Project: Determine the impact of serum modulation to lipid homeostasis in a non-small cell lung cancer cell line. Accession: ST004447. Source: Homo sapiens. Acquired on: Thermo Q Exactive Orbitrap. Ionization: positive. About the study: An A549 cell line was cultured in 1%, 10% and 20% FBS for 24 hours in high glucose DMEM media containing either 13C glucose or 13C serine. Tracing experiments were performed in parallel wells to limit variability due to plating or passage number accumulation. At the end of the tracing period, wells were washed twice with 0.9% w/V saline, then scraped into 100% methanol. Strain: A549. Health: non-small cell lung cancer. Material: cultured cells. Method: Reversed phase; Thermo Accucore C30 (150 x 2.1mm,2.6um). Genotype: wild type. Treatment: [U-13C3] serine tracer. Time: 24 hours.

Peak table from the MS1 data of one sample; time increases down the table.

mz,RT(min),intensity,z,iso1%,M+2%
603.571,18.81,1.3e5,-,-,-
590.229,18.81,1.1e5,-,-,-
563.534,18.81,1.1e5,-,-,-
598.486,18.81,1.0e5,-,-,-
322.174,18.81,9.1e4,-,-,-
559.517,18.82,2.4e5,1,35,-
481.156,18.82,1.2e5,-,-,-
535.545,18.82,1.1e5,-,-,-
755.606,18.82,1.1e5,-,-,-
604.349,18.82,1.1e5,-,-,-
522.204,18.82,9.4e4,-,-,-
491.457,18.82,8.3e4,-,-,-
288.258,18.83,2.4e5,-,-,-
840.525,18.83,1.7e5,1,59,-
282.279,18.84,1.5e5,-,-,-
582.593,18.84,1.2e5,-,-,-
332.331,18.84,7.9e4,-,-,-
1056.274,18.85,5.7e5,1,98,85
358.367,18.85,1.1e5,-,-,-
542.390,18.85,1.1e5,-,-,-
355.368,18.85,1.0e5,-,-,-
301.179,18.85,8.1e4,-,-,-
810.655,18.86,3.5e5,1,65,-
685.436,18.86,2.2e5,1,44,-
686.555,18.86,2.1e5,1,42,-
611.539,18.86,8.6e4,-,-,-
596.328,18.86,8.3e4,-,-,-
465.428,18.86,8.2e4,-,-,-
718.385,18.87,8.9e4,-,-,-
796.522,18.88,1.1e5,-,-,-
493.472,18.88,9.0e4,-,-,-
771.511,18.88,7.8e4,-,-,-
809.652,18.89,5.5e5,-,-,-
534.436,18.89,2.1e5,-,-,-
248.058,18.89,1.3e5,-,-,-
840.588,18.89,1.1e5,-,-,-
645.274,18.89,1.0e5,-,-,-
561.474,18.90,1.5e5,-,-,-
541.291,18.90,1.1e5,-,-,-
563.552,18.90,9.8e4,-,-,-
